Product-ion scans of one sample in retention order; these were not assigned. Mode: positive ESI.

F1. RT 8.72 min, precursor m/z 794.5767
|| peak_mz || height ||
|| 184.0747 || 100 ||
|| 651.5322 || 11 ||
|| 186.0799 || 11 ||
|| 185.0737 || 9 ||
|| 649.5276 || 8 ||
|| 650.5165 || 8 ||
|| 125.0037 || 6 ||
|| 197.1278 || 4 ||
|| 653.5450 || 4 ||
|| 149.1340 || 4 ||
|| 605.5224 || 4 ||
|| 194.1162 || 3 ||
|| 229.1208 || 3 ||
|| 492.3593 || 3 ||

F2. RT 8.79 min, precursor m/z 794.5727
|| peak_mz || height ||
|| 184.0734 || 100 ||
|| 185.0753 || 21 ||
|| 650.5203 || 17 ||
|| 186.0779 || 10 ||
|| 146.9811 || 4 ||
|| 651.3908 || 4 ||
|| 651.5249 || 4 ||
|| 247.2371 || 4 ||
|| 127.1433 || 4 ||
|| 191.9984 || 4 ||
|| 151.0591 || 4 ||
|| 97.1009 || 3 ||

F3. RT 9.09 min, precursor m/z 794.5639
|| peak_mz || height ||
|| 184.0721 || 100 ||
|| 185.0762 || 20 ||
|| 186.0768 || 12 ||
|| 146.9842 || 6 ||
|| 104.1062 || 5 ||
|| 125.0008 || 5 ||
|| 651.5320 || 5 ||
|| 649.4362 || 4 ||
|| 722.4803 || 4 ||
|| 247.2399 || 3 ||
|| 792.6609 || 3 ||

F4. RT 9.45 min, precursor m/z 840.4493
|| peak_mz || height ||
|| 184.0735 || 100 ||
|| 599.5079 || 18 ||
|| 185.0752 || 17 ||
|| 313.2760 || 10 ||
|| 201.1621 || 8 ||
|| 369.1470 || 8 ||
|| 778.5934 || 7 ||
|| 77.0212 || 6 ||
|| 600.4989 || 6 ||
|| 654.4761 || 6 ||
|| 173.1315 || 6 ||
|| 279.9709 || 5 ||
|| 131.0739 || 5 ||
|| 363.0791 || 5 ||

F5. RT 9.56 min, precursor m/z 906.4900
|| peak_mz || height ||
|| 283.9968 || 100 ||
|| 268.0035 || 86 ||
|| 305.9794 || 53 ||
|| 599.5098 || 37 ||
|| 627.5338 || 35 ||
|| 285.0023 || 21 ||
|| 266.9978 || 18 ||
|| 600.5109 || 18 ||
|| 184.0777 || 16 ||
|| 326.0026 || 13 ||
|| 322.0188 || 13 ||
|| 305.9249 || 12 ||
|| 285.9979 || 12 ||
|| 605.6128 || 12 ||
|| 268.9985 || 11 ||
|| 104.1076 || 9 ||
|| 283.0196 || 9 ||
|| 341.3101 || 9 ||

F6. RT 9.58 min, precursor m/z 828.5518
|| peak_mz || height ||
|| 184.0715 || 100 ||
|| 146.9803 || 20 ||
|| 645.4763 || 11 ||
|| 769.4775 || 9 ||
|| 647.4835 || 5 ||
|| 828.5430 || 4 ||
|| 771.4788 || 4 ||
|| 185.0791 || 4 ||

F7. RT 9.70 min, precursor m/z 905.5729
|| peak_mz || height ||
|| 283.9969 || 100 ||
|| 268.0008 || 58 ||
|| 305.9794 || 40 ||
|| 627.5514 || 29 ||
|| 285.0003 || 26 ||
|| 322.0158 || 26 ||
|| 184.0736 || 25 ||
|| 599.4929 || 19 ||
|| 562.2650 || 17 ||
|| 628.5330 || 15 ||
|| 269.0059 || 14 ||
|| 203.1818 || 13 ||
|| 306.9811 || 13 ||
|| 220.0329 || 12 ||
|| 283.9318 || 12 ||
|| 164.0034 || 9 ||
|| 578.2468 || 9 ||
|| 341.3062 || 9 ||

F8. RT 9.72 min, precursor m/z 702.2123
|| peak_mz || height ||
|| 355.0711 || 100 ||
|| 299.0624 || 65 ||
|| 223.0620 || 45 ||
|| 359.0305 || 39 ||
|| 285.0082 || 29 ||
|| 371.1027 || 26 ||
|| 356.0688 || 26 ||
|| 360.0328 || 21 ||
|| 429.0781 || 20 ||
|| 281.0497 || 16 ||
|| 357.0667 || 16 ||
|| 341.0148 || 14 ||
|| 373.0934 || 14 ||
|| 184.0710 || 13 ||
|| 431.0962 || 12 ||
|| 297.0821 || 12 ||
|| 225.0301 || 11 ||
|| 372.1042 || 10 ||

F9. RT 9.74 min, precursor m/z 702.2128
|| peak_mz || height ||
|| 355.0688 || 100 ||
|| 359.0273 || 77 ||
|| 299.0587 || 61 ||
|| 223.0622 || 46 ||
|| 285.0107 || 37 ||
|| 356.0676 || 30 ||
|| 225.0414 || 29 ||
|| 167.0536 || 20 ||
|| 357.0687 || 18 ||
|| 429.0899 || 18 ||
|| 297.0848 || 15 ||
|| 372.1061 || 15 ||
|| 373.0945 || 15 ||
|| 371.0978 || 13 ||
|| 281.0517 || 13 ||
|| 224.0622 || 12 ||
|| 300.0631 || 12 ||
|| 360.0303 || 11 ||

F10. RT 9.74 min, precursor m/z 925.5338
|| peak_mz || height ||
|| 283.9990 || 100 ||
|| 268.0035 || 53 ||
|| 305.9762 || 37 ||
|| 562.2572 || 34 ||
|| 184.0702 || 24 ||
|| 623.4943 || 21 ||
|| 284.9984 || 18 ||
|| 563.2608 || 17 ||
|| 322.0130 || 17 ||
|| 104.1074 || 16 ||
|| 506.2285 || 16 ||
|| 268.9962 || 14 ||
|| 588.2679 || 14 ||
|| 624.5039 || 14 ||
|| 522.2325 || 13 ||
|| 478.3241 || 13 ||
|| 602.2336 || 12 ||
|| 625.5206 || 12 ||

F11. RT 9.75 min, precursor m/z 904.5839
|| peak_mz || height ||
|| 283.9985 || 100 ||
|| 599.5004 || 23 ||
|| 268.0011 || 18 ||
|| 627.5352 || 17 ||
|| 322.0108 || 14 ||
|| 184.0699 || 13 ||
|| 284.9902 || 11 ||
|| 628.5441 || 10 ||
|| 269.0096 || 10 ||
|| 283.9565 || 10 ||
|| 305.9773 || 9 ||
|| 268.9952 || 8 ||
|| 605.5475 || 8 ||
|| 562.2791 || 8 ||
|| 265.9985 || 7 ||
|| 579.5330 || 7 ||
|| 306.9848 || 7 ||
|| 265.9629 || 6 ||

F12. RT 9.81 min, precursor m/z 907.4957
|| peak_mz || height ||
|| 283.9971 || 100 ||
|| 305.9782 || 41 ||
|| 284.9959 || 40 ||
|| 268.0039 || 39 ||
|| 627.5328 || 39 ||
|| 268.9988 || 19 ||
|| 283.0208 || 17 ||
|| 628.5417 || 14 ||
|| 104.1083 || 13 ||
|| 579.5327 || 12 ||
|| 605.5479 || 11 ||
|| 270.0118 || 10 ||
|| 606.5485 || 10 ||
|| 601.5274 || 9 ||
|| 629.5428 || 9 ||
|| 603.2531 || 8 ||
|| 220.0359 || 8 ||
|| 323.0144 || 8 ||

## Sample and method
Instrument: maXis
This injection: run type: blank
Title: Antibiotic Mice Liver data
Tags: Antibiotics, Gavage, Bile acids
